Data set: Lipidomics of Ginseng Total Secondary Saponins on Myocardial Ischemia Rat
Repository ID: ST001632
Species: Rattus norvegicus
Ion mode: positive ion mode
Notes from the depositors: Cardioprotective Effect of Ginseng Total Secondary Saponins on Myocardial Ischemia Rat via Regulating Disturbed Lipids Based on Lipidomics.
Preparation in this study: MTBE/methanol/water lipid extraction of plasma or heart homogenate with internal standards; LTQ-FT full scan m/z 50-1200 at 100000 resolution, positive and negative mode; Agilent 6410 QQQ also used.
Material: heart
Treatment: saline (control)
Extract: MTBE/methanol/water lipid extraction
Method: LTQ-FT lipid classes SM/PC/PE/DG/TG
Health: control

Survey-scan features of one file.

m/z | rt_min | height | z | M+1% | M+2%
489.242 | 1.53 | 4.9e3 | - | - | -
566.427 | 3.46 | 2.0e3 | - | - | -
928.667 | 3.76 | 1.5e3 | - | - | -
677.242 | 3.87 | 2.1e3 | - | - | -
928.665 | 4.04 | 1.4e3 | - | - | -
928.665 | 4.40 | 1.6e3 | - | - | -
793.598 | 4.44 | 2.9e3 | - | - | -
816.583 | 4.47 | 1.7e3 | - | - | -
792.596 | 5.05 | 3.1e3 | - | - | -
928.665 | 5.18 | 2.4e3 | - | - | -
928.665 | 5.45 | 1.6e3 | - | - | -
696.537 | 5.54 | 2.3e3 | - | - | -
816.583 | 5.71 | 1.9e3 | - | - | -
809.622 | 5.71 | 1.6e3 | - | - | -
752.250 | 5.76 | 2.5e3 | - | - | -
820.238 | 5.76 | 2.4e3 | - | - | -
400.306 | 5.96 | 1.9e3 | - | - | -
793.598 | 6.04 | 1.1e3 | - | - | -
816.584 | 6.16 | 1.7e3 | - | - | -
414.321 | 6.40 | 1.6e3 | - | - | -
588.410 | 6.47 | 1.7e3 | - | - | -
590.238 | 6.58 | 1.7e3 | - | - | -
440.337 | 6.78 | 5.5e3 | - | - | -
468.309 | 6.78 | 3.9e3 | - | - | -
703.499 | 6.78 | 2.7e3 | - | - | -
603.251 | 6.80 | 3.4e3 | - | - | -
707.255 | 6.81 | 3.4e3 | - | - | -
928.665 | 6.85 | 3.8e3 | - | - | -
603.251 | 6.94 | 3.7e3 | - | - | -
697.541 | 6.94 | 3.1e3 | - | - | -
585.259 | 6.95 | 4.4e3 | - | - | -
816.584 | 6.97 | 4.0e3 | - | - | -
810.624 | 7.02 | 4.3e3 | - | - | -
589.253 | 7.07 | 3.5e3 | - | - | -
476.277 | 7.12 | 5.6e3 | - | - | -
576.324 | 7.12 | 4.8e3 | - | - | -
793.599 | 7.12 | 4.7e3 | - | - | -
714.301 | 7.12 | 1.9e3 | - | - | -
478.353 | 7.17 | 5.3e3 | - | - | -
452.277 | 7.19 | 3.6e3 | - | - | -
516.306 | 7.33 | 4.9e3 | - | - | -
928.665 | 7.36 | 3.5e3 | - | - | -
663.288 | 7.36 | 2.2e3 | - | - | -
485.403 | 8.68 | 5.0e3 | - | - | -
791.333 | 8.70 | 4.8e3 | - | - | -
468.298 | 8.70 | 3.6e3 | - | - | -
702.269 | 8.73 | 4.2e3 | - | - | -
706.272 | 8.73 | 3.7e3 | - | - | -
927.661 | 8.88 | 4.9e3 | - | - | -
524.347 | 8.92 | 2.1e3 | - | - | -
524.435 | 9.15 | 5.4e3 | - | - | -
712.245 | 9.37 | 5.6e3 | - | - | -
468.405 | 9.59 | 5.2e3 | - | - | -
712.195 | 9.69 | 3.5e3 | - | - | -
518.322 | 9.73 | 5.6e3 | - | - | -
494.420 | 9.74 | 4.2e3 | - | - | -
928.664 | 9.74 | 3.5e3 | - | - | -
526.293 | 9.74 | 2.9e3 | - | - | -
663.290 | 9.81 | 1.8e3 | - | - | -
474.360 | 9.83 | 4.1e3 | - | - | -
899.538 | 9.85 | 5.5e3 | - | - | -
524.371 | 9.85 | 4.7e3 | - | - | -
502.293 | 9.85 | 4.6e3 | - | - | -
625.251 | 9.85 | 3.0e3 | - | - | -
717.466 | 9.90 | 2.8e3 | - | - | -
713.199 | 9.93 | 2.6e3 | - | - | -
588.409 | 9.93 | 1.8e3 | - | - | -
484.340 | 9.96 | 4.7e3 | - | - | -
468.405 | 9.98 | 5.2e3 | - | - | -
668.449 | 9.98 | 5.1e3 | - | - | -
696.537 | 10.00 | 5.0e3 | - | - | -
465.298 | 10.03 | 4.2e3 | - | - | -
810.627 | 10.07 | 3.7e3 | - | - | -
511.359 | 10.09 | 2.2e3 | - | - | -
514.446 | 10.12 | 3.9e3 | - | - | -
588.410 | 10.22 | 3.0e3 | - | - | -
404.236 | 10.22 | 2.8e3 | - | - | -
540.462 | 10.24 | 2.7e3 | - | - | -
712.195 | 10.31 | 2.3e3 | - | - | -
590.237 | 10.33 | 3.3e3 | - | - | -
679.489 | 10.38 | 2.0e3 | - | - | -
482.324 | 10.46 | 4.7e3 | - | - | -
526.293 | 10.48 | 4.9e3 | - | - | -
816.583 | 10.66 | 4.7e3 | - | - | -
940.532 | 10.74 | 5.3e3 | - | - | -
590.237 | 10.74 | 3.9e3 | - | - | -
803.512 | 11.10 | 4.7e3 | - | - | -
882.461 | 11.57 | 5.5e3 | - | - | -
787.603 | 13.93 | 5.4e3 | - | - | -
810.622 | 13.93 | 5.4e3 | - | - | -
806.568 | 13.95 | 4.2e3 | - | - | -
566.427 | 14.31 | 3.3e3 | - | - | -
793.557 | 14.35 | 4.5e3 | - | - | -
812.604 | 14.47 | 4.1e3 | - | - | -
816.583 | 14.47 | 3.1e3 | - | - | -
681.518 | 14.51 | 5.5e3 | - | - | -
758.569 | 14.53 | 5.5e3 | - | - | -
719.541 | 14.55 | 5.3e3 | - | - | -
830.550 | 14.55 | 5.1e3 | - | - | -
634.540 | 14.55 | 4.3e3 | - | - | -
